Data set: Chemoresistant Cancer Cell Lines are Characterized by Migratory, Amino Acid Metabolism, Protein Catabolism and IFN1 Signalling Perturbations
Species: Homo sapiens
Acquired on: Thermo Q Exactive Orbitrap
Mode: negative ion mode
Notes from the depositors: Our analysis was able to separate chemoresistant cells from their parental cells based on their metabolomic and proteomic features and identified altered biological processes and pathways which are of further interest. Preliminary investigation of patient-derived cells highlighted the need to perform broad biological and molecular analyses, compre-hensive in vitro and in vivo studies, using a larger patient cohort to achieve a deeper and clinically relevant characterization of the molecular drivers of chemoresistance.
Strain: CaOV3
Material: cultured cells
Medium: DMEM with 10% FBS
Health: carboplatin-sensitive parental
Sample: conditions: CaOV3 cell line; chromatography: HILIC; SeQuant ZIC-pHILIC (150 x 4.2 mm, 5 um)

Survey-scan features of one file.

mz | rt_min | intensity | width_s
194.045 | 7.65 | 6.0e5 | 16
85.029 | 7.67 | 9.0e5 | 14
478.624 | 7.68 | 9.4e5 | 18
98.933 | 7.68 | 8.1e5 | 19
248.023 | 7.70 | 1.8e6 | 15
308.780 | 7.70 | 6.6e5 | 15
352.105 | 7.73 | 2.1e6 | 16
363.733 | 7.73 | 5.2e5 | 22
122.061 | 7.74 | 6.8e5 | 15
265.965 | 7.76 | 2.7e6 | 15
247.999 | 7.76 | 1.6e6 | 16
249.997 | 7.76 | 9.5e5 | 14
345.126 | 7.77 | 2.6e6 | 12
267.962 | 7.77 | 2.0e6 | 15
144.030 | 7.77 | 1.8e6 | 16
337.140 | 7.77 | 1.7e6 | 11
248.997 | 7.77 | 9.9e5 | 13
520.175 | 7.77 | 8.9e5 | 11
231.062 | 7.77 | 5.4e5 | 10
176.056 | 7.80 | 1.6e6 | 15
204.033 | 7.80 | 1.4e6 | 15
515.327 | 7.80 | 1.2e6 | 64
281.088 | 7.80 | 8.2e5 | 12
256.999 | 7.80 | 7.2e5 | 12
168.081 | 7.80 | 7.0e5 | 14
344.129 | 7.80 | 6.5e5 | 11
487.305 | 7.80 | 5.8e5 | 32
461.213 | 7.80 | 5.6e5 | 15
353.099 | 7.80 | 5.5e5 | 23
399.062 | 7.80 | 5.3e5 | 14
613.388 | 7.82 | 2.3e6 | 24
399.213 | 7.82 | 1.0e6 | 14
175.047 | 7.82 | 5.7e5 | 14
87.045 | 7.83 | 4.1e6 | 11
675.389 | 7.83 | 1.1e6 | 25
255.088 | 7.85 | 4.2e6 | 21
187.153 | 7.85 | 5.9e5 | 12
614.392 | 7.86 | 8.8e5 | 24
220.108 | 7.86 | 7.7e5 | 38
582.248 | 7.86 | 5.7e5 | 15
160.098 | 7.88 | 2.7e6 | 13
188.092 | 7.88 | 5.7e5 | 18
186.150 | 7.89 | 4.6e6 | 14
401.663 | 7.89 | 3.8e6 | 63
403.661 | 7.89 | 3.5e6 | 64
204.087 | 7.89 | 2.0e6 | 14
399.665 | 7.89 | 1.4e6 | 51
248.150 | 7.89 | 1.2e6 | 15
523.286 | 7.89 | 1.2e6 | 9
178.047 | 7.89 | 9.5e5 | 13
407.656 | 7.89 | 6.9e5 | 25
256.092 | 7.89 | 6.5e5 | 17
316.726 | 7.91 | 3.9e6 | 73
405.659 | 7.91 | 1.9e6 | 51
133.991 | 7.92 | 2.2e6 | 13
100.040 | 7.94 | 8.1e5 | 8
479.196 | 7.98 | 4.0e6 | 20
203.002 | 7.98 | 3.5e6 | 16
386.698 | 8.00 | 6.0e5 | 83
239.094 | 8.01 | 6.9e5 | 14
655.337 | 8.03 | 7.3e5 | 15
225.571 | 8.04 | 6.1e5 | 14
103.040 | 8.07 | 3.3e6 | 9
125.035 | 8.09 | 7.2e5 | 13
252.087 | 8.10 | 3.1e6 | 14
164.035 | 8.12 | 1.5e6 | 13
203.558 | 8.13 | 9.5e5 | 17
154.014 | 8.17 | 2.2e6 | 13
408.123 | 8.17 | 1.1e6 | 17
236.758 | 8.17 | 1.0e6 | 43
585.203 | 8.17 | 8.4e5 | 39
192.033 | 8.17 | 7.1e5 | 15
212.800 | 8.17 | 6.4e5 | 43
389.691 | 8.18 | 1.3e6 | 73
118.897 | 8.18 | 1.2e6 | 64
162.023 | 8.18 | 6.7e5 | 15
105.936 | 8.20 | 3.5e6 | 165
234.761 | 8.20 | 2.4e6 | 44
232.763 | 8.21 | 3.3e6 | 44
230.766 | 8.21 | 1.8e6 | 44
211.061 | 8.21 | 1.2e6 | 15
116.899 | 8.24 | 4.2e6 | 68
158.046 | 8.27 | 6.4e5 | 24
587.200 | 8.29 | 9.1e5 | 44
186.040 | 8.30 | 1.5e6 | 14
98.934 | 8.30 | 9.5e5 | 63
214.798 | 8.32 | 9.9e5 | 40
218.067 | 8.33 | 2.4e6 | 12
437.178 | 8.33 | 7.8e5 | 11
216.795 | 8.33 | 6.1e5 | 39
161.045 | 8.35 | 1.4e6 | 24
388.045 | 8.35 | 5.3e5 | 48
208.918 | 8.38 | 7.4e5 | 9
354.061 | 8.41 | 6.7e5 | 25
384.700 | 8.42 | 7.6e5 | 70
398.145 | 8.42 | 6.1e5 | 15
94.980 | 8.44 | 1.4e6 | 165
291.098 | 8.45 | 1.6e6 | 15
87.009 | 8.47 | 4.8e6 | 6
278.797 | 8.47 | 1.6e6 | 140
181.017 | 8.47 | 9.6e5 | 16
96.935 | 8.48 | 1.9e6 | 105
160.061 | 8.50 | 2.4e6 | 17
218.563 | 8.50 | 1.6e6 | 15
300.758 | 8.50 | 9.4e5 | 75
249.062 | 8.50 | 7.7e5 | 14
209.827 | 8.51 | 3.7e6 | 154
89.024 | 8.53 | 2.0e6 | 104
438.133 | 8.53 | 1.7e6 | 18
316.001 | 8.54 | 2.2e6 | 50
146.082 | 8.54 | 1.1e6 | 18
259.119 | 8.54 | 1.1e6 | 18
303.109 | 8.56 | 7.6e5 | 21
240.085 | 8.56 | 7.3e5 | 15
499.135 | 8.56 | 6.9e5 | 13
280.025 | 8.56 | 6.7e5 | 15
389.091 | 8.56 | 6.0e5 | 17
88.040 | 8.59 | 8.1e5 | 13
511.249 | 8.60 | 2.0e6 | 20
445.199 | 8.62 | 1.2e6 | 15
545.234 | 8.62 | 7.5e5 | 28
492.593 | 8.62 | 7.1e5 | 7
267.090 | 8.63 | 7.2e5 | 13
409.182 | 8.63 | 5.6e5 | 10
218.121 | 8.65 | 1.1e6 | 17
88.040 | 8.66 | 7.4e5 | 5
132.012 | 8.68 | 4.9e6 | 17
297.766 | 8.68 | 7.4e5 | 73
158.046 | 8.68 | 5.7e5 | 12
264.874 | 8.69 | 5.6e5 | 9
273.839 | 8.71 | 1.0e6 | 16
473.833 | 8.72 | 1.1e6 | 18
88.040 | 8.72 | 6.3e5 | 38
257.994 | 8.72 | 5.8e5 | 24
364.770 | 8.74 | 7.6e5 | 17
257.871 | 8.74 | 7.3e5 | 14
382.903 | 8.74 | 7.2e5 | 16
471.836 | 8.74 | 7.0e5 | 17
196.072 | 8.76 | 3.4e6 | 17
275.837 | 8.76 | 1.1e6 | 14
239.076 | 8.76 | 9.6e5 | 13
645.251 | 8.76 | 7.9e5 | 20
255.873 | 8.76 | 7.6e5 | 15
175.941 | 8.76 | 7.5e5 | 14
344.806 | 8.76 | 5.7e5 | 17
353.097 | 8.77 | 2.7e6 | 17
415.021 | 8.77 | 1.3e6 | 17
175.549 | 8.77 | 9.0e5 | 16
479.160 | 8.77 | 8.0e5 | 14
475.831 | 8.77 | 7.9e5 | 17
228.150 | 8.79 | 7.6e5 | 14
369.033 | 8.79 | 7.0e5 | 17
721.143 | 8.79 | 5.6e5 | 15
644.248 | 8.80 | 2.0e6 | 34
273.124 | 8.80 | 2.0e6 | 17
117.034 | 8.80 | 1.7e6 | 17
384.901 | 8.80 | 8.5e5 | 17
346.804 | 8.80 | 7.1e5 | 15
630.860 | 8.80 | 5.5e5 | 19
413.023 | 8.82 | 2.9e6 | 20
405.010 | 8.82 | 1.2e6 | 24
188.063 | 8.82 | 9.0e5 | 14
324.036 | 8.82 | 6.8e5 | 14
541.927 | 8.82 | 6.1e5 | 15
539.930 | 8.83 | 1.3e6 | 18
306.104 | 8.83 | 1.2e6 | 13
153.052 | 8.83 | 1.1e6 | 14
373.083 | 8.83 | 1.1e6 | 18
200.002 | 8.83 | 8.9e5 | 13
263.098 | 8.83 | 7.6e5 | 16
354.101 | 8.83 | 6.2e5 | 14
175.047 | 8.85 | 4.1e6 | 15
537.932 | 8.85 | 1.4e6 | 15
137.072 | 8.85 | 1.1e6 | 13
407.008 | 8.85 | 8.0e5 | 24
628.863 | 8.85 | 7.9e5 | 19
228.145 | 8.85 | 6.2e5 | 7
170.997 | 8.85 | 5.3e5 | 30
307.141 | 8.88 | 9.3e5 | 14
89.024 | 8.89 | 2.3e6 | 27
203.868 | 8.91 | 5.3e5 | 15
276.799 | 8.92 | 3.4e6 | 142
274.801 | 8.92 | 2.7e6 | 140
171.041 | 8.92 | 9.1e5 | 22
144.030 | 8.94 | 2.6e6 | 15
189.864 | 8.94 | 1.7e6 | 123
288.109 | 8.95 | 1.5e6 | 12
277.017 | 8.97 | 2.2e6 | 15
296.099 | 8.98 | 1.1e6 | 12
242.012 | 8.98 | 1.0e6 | 20
133.050 | 8.98 | 6.7e5 | 45
203.067 | 9.00 | 1.2e6 | 17
194.046 | 9.04 | 1.5e6 | 14
408.701 | 9.06 | 6.7e5 | 13
235.840 | 9.06 | 6.4e5 | 18
206.082 | 9.07 | 1.7e6 | 17
146.908 | 9.07 | 1.6e6 | 15
389.120 | 9.07 | 8.4e5 | 17
230.836 | 9.07 | 7.3e5 | 14
450.997 | 9.07 | 5.7e5 | 17
248.802 | 9.07 | 5.6e5 | 17
144.066 | 9.09 | 3.9e6 | 24
388.045 | 9.09 | 1.8e6 | 16
137.908 | 9.09 | 1.2e6 | 16
319.769 | 9.09 | 1.1e6 | 16
348.105 | 9.09 | 7.1e5 | 17
147.066 | 9.09 | 6.5e5 | 25
449.000 | 9.09 | 6.4e5 | 15
237.839 | 9.09 | 5.5e5 | 15
226.840 | 9.10 | 2.9e6 | 16
228.838 | 9.10 | 2.8e6 | 15
653.255 | 9.10 | 2.6e6 | 14
317.771 | 9.10 | 2.2e6 | 16
232.764 | 9.10 | 2.1e6 | 17
315.773 | 9.10 | 1.7e6 | 15
246.804 | 9.10 | 1.3e6 | 15
230.766 | 9.10 | 1.2e6 | 18
406.703 | 9.10 | 9.2e5 | 14
144.103 | 9.10 | 7.4e5 | 23
335.737 | 9.10 | 7.0e5 | 15
148.906 | 9.10 | 7.0e5 | 15
155.874 | 9.10 | 6.4e5 | 16
139.906 | 9.10 | 5.5e5 | 15
282.134 | 9.12 | 3.0e6 | 16
186.092 | 9.12 | 1.1e6 | 15
244.806 | 9.12 | 1.1e6 | 14
236.758 | 9.12 | 7.1e5 | 15
234.761 | 9.15 | 1.7e6 | 16
587.200 | 9.15 | 7.0e5 | 15
174.056 | 9.15 | 6.2e5 | 14
585.204 | 9.16 | 5.8e5 | 16
235.072 | 9.18 | 1.5e6 | 15
517.203 | 9.18 | 6.2e5 | 14
202.072 | 9.19 | 6.8e5 | 13
619.271 | 9.21 | 1.8e6 | 16
493.149 | 9.25 | 6.5e5 | 14
191.075 | 9.25 | 5.8e5 | 20
483.218 | 9.28 | 8.2e5 | 15
514.324 | 9.30 | 4.5e6 | 51
148.007 | 9.30 | 1.5e6 | 14
405.659 | 9.30 | 1.3e6 | 44
209.950 | 9.30 | 7.0e5 | 15
130.014 | 9.30 | 5.6e5 | 16
142.051 | 9.31 | 3.0e6 | 26
190.018 | 9.31 | 2.6e6 | 14
487.305 | 9.31 | 1.1e6 | 15
202.982 | 9.31 | 7.5e5 | 11
191.984 | 9.33 | 4.2e6 | 14
193.982 | 9.33 | 2.1e6 | 13
287.032 | 9.33 | 1.0e6 | 9
169.062 | 9.33 | 9.2e5 | 12
200.984 | 9.34 | 1.5e6 | 12
467.120 | 9.36 | 5.8e5 | 13
211.947 | 9.36 | 5.5e5 | 18
490.596 | 9.36 | 5.5e5 | 21
216.087 | 9.38 | 2.2e6 | 25
248.150 | 9.38 | 1.3e6 | 31
314.121 | 9.38 | 6.6e5 | 15
300.880 | 9.38 | 5.4e5 | 12
618.353 | 9.39 | 3.3e6 | 15
459.165 | 9.39 | 3.2e6 | 15
100.985 | 9.39 | 5.3e5 | 142
515.327 | 9.41 | 1.2e6 | 51
185.105 | 9.42 | 1.0e6 | 20
563.310 | 9.42 | 5.8e5 | 14
538.244 | 9.42 | 5.7e5 | 9
844.520 | 9.44 | 6.9e5 | 15
206.836 | 9.45 | 7.3e5 | 111
460.168 | 9.45 | 6.0e5 | 14
585.286 | 9.47 | 2.5e6 | 22
172.097 | 9.47 | 2.4e6 | 34
159.030 | 9.47 | 9.3e5 | 19
205.866 | 9.47 | 5.3e5 | 15
166.054 | 9.48 | 3.8e6 | 190
354.061 | 9.51 | 1.0e6 | 16
586.290 | 9.51 | 7.5e5 | 24
278.948 | 9.51 | 6.1e5 | 12
474.197 | 9.51 | 5.9e5 | 16
103.040 | 9.53 | 2.3e6 | 43
96.935 | 9.53 | 1.3e6 | 24
204.838 | 9.53 | 7.0e5 | 132
279.068 | 9.53 | 6.4e5 | 13
410.087 | 9.54 | 4.8e6 | 10
425.119 | 9.60 | 3.9e6 | 11
452.331 | 9.60 | 8.3e5 | 43
461.152 | 9.60 | 7.2e5 | 9
164.098 | 9.62 | 1.4e6 | 4
389.161 | 9.62 | 6.9e5 | 20
390.156 | 9.63 | 2.0e6 | 20
355.135 | 9.63 | 1.7e6 | 25
176.071 | 9.63 | 1.0e6 | 78
519.136 | 9.63 | 8.8e5 | 16
340.960 | 9.63 | 7.7e5 | 14
487.131 | 9.63 | 6.6e5 | 10
554.165 | 9.63 | 6.3e5 | 10
150.023 | 9.63 | 5.6e5 | 20
199.072 | 9.65 | 9.9e5 | 30
409.074 | 9.65 | 8.8e5 | 13
404.130 | 9.65 | 6.8e5 | 14
279.038 | 9.65 | 6.7e5 | 14
196.028 | 9.66 | 1.3e6 | 15
390.038 | 9.66 | 1.2e6 | 19
392.036 | 9.66 | 1.1e6 | 21
616.406 | 9.66 | 8.8e5 | 15
518.132 | 9.66 | 8.6e5 | 14
245.991 | 9.66 | 7.5e5 | 19
247.991 | 9.66 | 6.9e5 | 18
506.039 | 9.66 | 6.5e5 | 11
204.064 | 9.66 | 6.5e5 | 17
634.133 | 9.66 | 5.5e5 | 8
373.107 | 9.68 | 3.4e6 | 15
89.018 | 9.68 | 2.2e6 | 11
351.132 | 9.68 | 1.1e6 | 11
410.147 | 9.68 | 9.6e5 | 8
437.067 | 9.68 | 8.5e5 | 12
307.061 | 9.68 | 8.2e5 | 15
116.035 | 9.68 | 5.5e5 | 20
352.900 | 9.69 | 2.3e6 | 13
350.902 | 9.69 | 2.0e6 | 13
348.820 | 9.69 | 1.6e6 | 33
739.496 | 9.69 | 1.4e6 | 42
741.496 | 9.69 | 8.4e5 | 24
333.093 | 9.69 | 8.0e5 | 18
243.994 | 9.69 | 7.7e5 | 14
443.830 | 9.69 | 6.4e5 | 11
470.062 | 9.69 | 6.2e5 | 10
171.066 | 9.69 | 5.9e5 | 42
202.108 | 9.69 | 5.5e5 | 27
329.150 | 9.71 | 4.3e6 | 8
244.005 | 9.71 | 3.8e6 | 16
345.066 | 9.71 | 3.4e6 | 11
391.067 | 9.71 | 2.5e6 | 12
341.079 | 9.71 | 1.3e6 | 14
265.965 | 9.71 | 1.2e6 | 14
395.059 | 9.71 | 8.3e5 | 10
253.004 | 9.71 | 8.1e5 | 14
439.834 | 9.71 | 5.9e5 | 9
385.070 | 9.71 | 5.5e5 | 14
555.142 | 9.72 | 2.5e6 | 10
246.002 | 9.72 | 1.8e6 | 18
350.818 | 9.72 | 9.1e5 | 14
95.928 | 9.72 | 8.5e5 | 13
480.096 | 9.72 | 8.1e5 | 9
165.069 | 9.74 | 2.0e6 | 15
174.098 | 9.74 | 1.9e6 | 14
254.103 | 9.74 | 1.5e6 | 12
164.048 | 9.74 | 1.4e6 | 8
96.935 | 9.74 | 1.3e6 | 23
358.076 | 9.74 | 1.1e6 | 12
441.833 | 9.74 | 8.4e5 | 19
229.790 | 9.74 | 6.9e5 | 19
164.101 | 9.74 | 5.7e5 | 10
248.053 | 9.74 | 5.7e5 | 13
486.145 | 9.74 | 5.3e5 | 12
315.096 | 9.75 | 6.5e5 | 11
421.182 | 9.77 | 3.8e6 | 16
740.494 | 9.77 | 2.0e6 | 39
164.053 | 9.77 | 1.9e6 | 14
410.156 | 9.77 | 1.4e6 | 6
245.077 | 9.78 | 1.7e6 | 12
346.821 | 9.78 | 1.2e6 | 43
89.012 | 9.78 | 1.1e6 | 9
128.051 | 9.78 | 1.0e6 | 9
311.099 | 9.78 | 5.7e5 | 18
217.082 | 9.80 | 2.9e6 | 26
355.035 | 9.80 | 1.9e6 | 9
293.114 | 9.80 | 1.2e6 | 14
354.028 | 9.80 | 9.5e5 | 14
148.048 | 9.80 | 8.1e5 | 15
191.019 | 9.80 | 5.8e5 | 21
357.033 | 9.81 | 9.6e5 | 13
374.120 | 9.83 | 4.1e6 | 11
89.014 | 9.83 | 2.7e6 | 10
161.065 | 9.84 | 6.7e5 | 25
221.789 | 9.84 | 5.8e5 | 13
318.724 | 9.86 | 9.6e5 | 11
257.889 | 9.87 | 2.4e6 | 37
259.887 | 9.87 | 2.3e6 | 40
587.201 | 9.87 | 9.0e5 | 20
261.885 | 9.87 | 6.4e5 | 23
221.811 | 9.87 | 5.9e5 | 23
116.899 | 9.89 | 5.0e6 | 53
199.170 | 9.89 | 5.8e5 | 11
580.371 | 9.90 | 3.1e6 | 32
806.538 | 9.90 | 1.3e6 | 43
300.758 | 9.92 | 6.9e5 | 14
457.717 | 9.93 | 8.1e5 | 13
234.761 | 9.96 | 4.6e6 | 28
187.012 | 9.96 | 7.3e5 | 7
439.138 | 9.96 | 5.6e5 | 20
214.798 | 9.98 | 7.4e5 | 14
128.018 | 9.99 | 3.7e6 | 10
118.897 | 9.99 | 1.3e6 | 48
252.952 | 10.01 | 7.7e5 | 19
259.129 | 10.01 | 5.6e5 | 14
286.938 | 10.01 | 5.6e5 | 4
230.766 | 10.02 | 3.7e6 | 26
189.046 | 10.02 | 2.0e6 | 24
231.123 | 10.02 | 1.9e6 | 17
325.829 | 10.02 | 1.2e6 | 18
